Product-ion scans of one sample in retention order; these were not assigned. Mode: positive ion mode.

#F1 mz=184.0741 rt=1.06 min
S over 50%: m/z 184.074
M 10 to 50%: m/z 113.108 / 113.964
W up to 10%: m/z 72.081 / 72.938 / 98.097 / 114.965 / 119.019 / 141.958 / 142.962 / 143.036 / 161.029

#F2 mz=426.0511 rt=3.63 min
S over 50%: m/z 246.993 / 343.998
M 10 to 50%: m/z 223.977 / 237.956 / 241.987 / 265.003
W up to 10%: m/z 128.991 / 194.974 / 314.997 / 321.673 / 362.008 / 377.778 / 385.024 / 403.033

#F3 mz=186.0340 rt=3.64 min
S over 50%: m/z 163.018
M 10 to 50%: m/z 121.008 / 181.029
W up to 10%: m/z 72.081 / 84.960 / 98.096 / 115.123 / 139.018 / 139.118 / 186.034

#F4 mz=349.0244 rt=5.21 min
S over 50%: m/z 307.998
M 10 to 50%: m/z 146.036 / 177.055 / 220.989 / 250.963 / 268.975 / 292.974 / 310.984
W up to 10%: m/z 66.049 / 130.042 / 145.028 / 147.045 / 148.052 / 176.047 / 206.974 / 289.987 / 326.009

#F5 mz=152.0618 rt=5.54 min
S over 50%: m/z 88.004
M 10 to 50%: m/z 97.010 / 115.964 / 133.975 / 152.062
W up to 10%: m/z 78.999 / 79.018 / 100.014 / 111.020 / 116.972 / 129.021 / 138.980

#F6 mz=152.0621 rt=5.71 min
S over 50%: m/z 88.004 / 152.062
M 10 to 50%: m/z 97.010 / 115.964 / 133.975 / 138.980
W up to 10%: m/z 78.999 / 98.961 / 100.015 / 111.021 / 116.972 / 123.044

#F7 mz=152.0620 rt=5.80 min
S over 50%: m/z 152.062
M 10 to 50%: m/z 88.004
W up to 10%: m/z 78.999 / 97.010 / 100.014 / 102.137 / 111.020 / 115.964 / 133.975 / 138.980

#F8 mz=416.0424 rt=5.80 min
S over 50%: m/z 357.028
M 10 to 50%: m/z 288.031 / 313.040 / 374.031 / 416.041
W up to 10%: m/z 100.088 / 132.959 / 150.969 / 191.970 / 242.077 / 271.021 / 315.021 / 330.040 / 331.025 / 332.020

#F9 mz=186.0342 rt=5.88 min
S over 50%: m/z 163.018
M 10 to 50%: m/z 121.008 / 181.029
W up to 10%: m/z 72.081 / 98.097 / 100.112 / 115.123 / 131.067 / 139.018 / 145.007 / 170.011 / 186.035

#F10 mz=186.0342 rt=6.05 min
S over 50%: m/z 163.018
M 10 to 50%: m/z 121.008 / 181.029
W up to 10%: m/z 54.034 / 72.081 / 72.925 / 75.944 / 98.096 / 105.033 / 115.123 / 139.018 / 145.008 / 169.171 / 186.034

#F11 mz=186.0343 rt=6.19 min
S over 50%: m/z 163.018
M 10 to 50%: m/z 145.028 / 181.029
W up to 10%: m/z 70.066 / 72.081 / 98.097 / 115.123 / 117.034 / 121.008 / 139.018 / 145.008 / 158.061 / 186.034

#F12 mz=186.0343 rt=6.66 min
S over 50%: m/z 163.018
M 10 to 50%: m/z 121.008 / 181.029
W up to 10%: m/z 58.068 / 70.065 / 72.081 / 84.960 / 98.097 / 115.123 / 139.018 / 141.138 / 142.039 / 145.007 / 145.027 / 162.967 / 169.170 / 186.034

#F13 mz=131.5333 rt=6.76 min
S over 50%: m/z 88.004
M 10 to 50%: m/z 97.010 / 115.964
W up to 10%: m/z 78.999 / 79.018 / 87.005 / 98.961 / 106.015 / 111.021 / 113.964 / 116.972

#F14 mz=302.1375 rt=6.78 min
S over 50%: m/z 257.081
M 10 to 50%: m/z 123.044 / 163.039
W up to 10%: m/z 74.097 / 107.049 / 135.044 / 137.024 / 193.907 / 257.054

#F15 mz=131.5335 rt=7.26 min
S over 50%: m/z 88.004
M 10 to 50%: m/z 97.010 / 115.964
W up to 10%: m/z 69.994 / 78.999 / 79.018 / 87.004 / 99.013 / 106.015 / 111.020 / 113.964 / 114.966 / 116.972

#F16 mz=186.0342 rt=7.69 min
S over 50%: m/z 163.018
M 10 to 50%: m/z 121.007 / 181.029
W up to 10%: m/z 70.065 / 72.081 / 98.097 / 106.952 / 115.123 / 139.018 / 145.008 / 145.027 / 169.171 / 186.034

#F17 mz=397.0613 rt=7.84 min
S over 50%: m/z 236.985
M 10 to 50%: m/z 120.057 / 192.995 / 233.998 / 254.995 / 314.025 / 356.034
W up to 10%: m/z 125.158 / 190.008 / 220.990 / 248.985 / 252.008 / 253.989 / 296.014 / 309.994 / 362.317 / 374.048

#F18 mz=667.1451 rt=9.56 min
S over 50%: m/z 107.049
M 10 to 50%: m/z 139.003 / 147.044 / 217.050 / 259.060
W up to 10%: m/z 68.998 / 76.071 / 111.935 / 121.065 / 157.013 / 233.081 / 303.048 / 327.051 / 329.035 / 395.043 / 459.068 / 643.326

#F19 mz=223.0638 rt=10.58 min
S over 50%: m/z 98.976 / 223.063
M 10 to 50%: m/z 73.047 / 96.971 / 99.979 / 105.034 / 112.967 / 116.986 / 134.997 / 140.962 / 145.065 / 149.023 / 158.972 / 159.017 / 176.980 / 199.998 / 205.104 / 209.013

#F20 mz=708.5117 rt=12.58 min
S over 50%: m/z 439.205 / 495.267
M 10 to 50%: m/z 57.070 / 327.080 / 383.142 / 551.328 / 607.394
W up to 10%: m/z 340.020 / 587.192 / 663.454

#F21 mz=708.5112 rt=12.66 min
S over 50%: m/z 439.204 / 495.266
M 10 to 50%: m/z 57.070 / 327.079 / 383.141 / 551.329 / 607.390 / 663.456
W up to 10%: m/z 62.043 / 147.117 / 194.079 / 251.048 / 471.482 / 686.318

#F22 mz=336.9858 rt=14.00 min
S over 50%: m/z 104.992
M 10 to 50%: m/z 90.977 / 172.980 / 186.996
W up to 10%: m/z 254.983 / 268.999

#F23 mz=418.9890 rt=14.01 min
S over 50%: m/z 104.992 / 186.995
M 10 to 50%: m/z 172.980 / 254.984 / 268.999
W up to 10%: m/z 90.977

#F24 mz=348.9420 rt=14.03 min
S over 50%: m/z 104.992
M 10 to 50%: m/z 90.977 / 280.954
W up to 10%: m/z 50.026 / 210.877 / 220.934 / 266.938 / 284.904

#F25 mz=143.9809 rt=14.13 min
S over 50%: m/z 79.018
M 10 to 50%: m/z 56.965 / 70.013 / 88.023 / 91.028 / 120.965
W up to 10%: m/z 61.008 / 61.928 / 71.011 / 80.016 / 82.023 / 89.021 / 100.033 / 102.034 / 102.954 / 143.981

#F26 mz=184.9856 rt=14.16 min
S over 50%: m/z 120.965
M 10 to 50%: m/z 102.954 / 102.968 / 114.956 / 115.964 / 116.972 / 117.980 / 143.981
W up to 10%: m/z 61.928 / 84.960 / 98.961 / 121.008 / 132.967 / 138.989 / 139.018 / 139.988 / 144.023 / 161.970

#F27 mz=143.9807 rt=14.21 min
S over 50%: m/z 79.018
M 10 to 50%: m/z 56.965 / 70.013 / 88.023 / 91.028
W up to 10%: m/z 61.008 / 71.011 / 80.016 / 82.023 / 89.021 / 100.033 / 102.034 / 102.954 / 120.965 / 121.008 / 139.018

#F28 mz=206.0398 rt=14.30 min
S over 50%: m/z 142.035
M 10 to 50%: m/z 113.964 / 114.966 / 119.019 / 123.964 / 124.024 / 163.018 / 183.024
W up to 10%: m/z 72.938 / 101.008 / 131.974 / 132.976 / 146.020 / 160.046 / 164.030 / 165.014 / 165.051 / 181.029

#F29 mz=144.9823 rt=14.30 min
S over 50%: m/z 121.966
M 10 to 50%: m/z 62.930 / 72.009 / 81.015 / 90.020 / 103.956
W up to 10%: m/z 60.958 / 80.940 / 85.946 / 100.112 / 122.019 / 126.972 / 131.962 / 140.951 / 144.982

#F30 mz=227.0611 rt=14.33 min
S over 50%: m/z 163.018
M 10 to 50%: m/z 181.029 / 186.034
W up to 10%: m/z 121.008 / 139.018 / 145.007 / 204.045

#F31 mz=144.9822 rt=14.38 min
S over 50%: m/z 121.966
M 10 to 50%: m/z 62.930 / 72.009 / 81.015 / 90.020 / 103.956
W up to 10%: m/z 60.958 / 63.004 / 67.935 / 85.946 / 99.044 / 100.112 / 122.019 / 126.972 / 131.962 / 140.951 / 144.982

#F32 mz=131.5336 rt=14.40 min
S over 50%: m/z 88.004
M 10 to 50%: m/z 87.004 / 97.010 / 113.964 / 115.964
W up to 10%: m/z 77.999 / 78.999 / 79.018 / 90.008 / 98.961 / 99.014 / 100.012 / 111.020 / 114.966 / 116.972

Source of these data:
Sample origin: Bacteroides vulgatus
Acquired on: Q Exactive
Study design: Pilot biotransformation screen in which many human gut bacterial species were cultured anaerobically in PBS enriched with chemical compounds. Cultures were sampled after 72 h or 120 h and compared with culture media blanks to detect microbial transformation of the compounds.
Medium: PBS 1x enriched with chemical compounds
Extract: methanol-water 1:1
Time: 72 h
Material: bacterial culture
Setting: anaerobic
Method: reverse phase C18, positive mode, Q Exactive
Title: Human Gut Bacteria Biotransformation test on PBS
